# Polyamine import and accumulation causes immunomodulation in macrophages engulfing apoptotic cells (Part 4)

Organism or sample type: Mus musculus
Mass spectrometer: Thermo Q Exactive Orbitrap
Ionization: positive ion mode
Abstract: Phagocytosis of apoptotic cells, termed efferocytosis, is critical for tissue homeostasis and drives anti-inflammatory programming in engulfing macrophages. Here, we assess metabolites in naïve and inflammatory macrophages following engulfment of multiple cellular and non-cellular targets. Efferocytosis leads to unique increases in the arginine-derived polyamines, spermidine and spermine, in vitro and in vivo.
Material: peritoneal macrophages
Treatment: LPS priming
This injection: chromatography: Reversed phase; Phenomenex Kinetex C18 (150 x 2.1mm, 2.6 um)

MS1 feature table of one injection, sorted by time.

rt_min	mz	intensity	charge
2.33	67.030	2.5e4	-
2.34	116.058	1.2e5	-
2.34	112.051	4.9e5	-
2.34	80.050	2.8e5	-
2.34	92.035	9.2e4	-
2.34	114.068	6.3e4	-
2.34	98.060	6.0e4	-
2.34	125.095	5.8e4	-
2.34	140.118	5.1e4	-
2.34	125.107	5.0e4	-
2.34	178.108	4.3e4	-
2.34	854.580	4.0e4	1
2.34	142.097	3.9e4	-
2.34	139.086	3.9e4	-
2.34	110.084	2.8e4	-
2.34	127.074	2.7e4	-
2.35	298.273	9.9e4	-
2.35	403.232	9.2e4	-
2.35	766.529	7.7e4	1
2.35	810.553	6.3e4	1
2.35	448.289	5.3e4	-
2.35	98.097	4.0e4	-
2.36	144.982	6.9e5	-
2.36	146.980	2.7e5	-
2.36	110.020	1.7e5	-
2.36	722.503	1.1e5	1
2.36	280.263	5.5e4	-
2.36	343.331	4.9e4	-
2.37	678.477	8.7e4	1
2.37	375.321	2.6e4	-
2.38	68.050	5.6e5	-
2.38	634.451	1.2e5	1
2.38	590.425	9.3e4	1
2.38	278.247	4.8e4	-
2.38	162.090	3.9e4	-
2.38	137.090	3.7e4	-
2.38	790.620	3.6e4	-
2.38	762.597	3.2e4	-
2.38	122.067	3.0e4	-
2.38	99.052	2.5e4	-
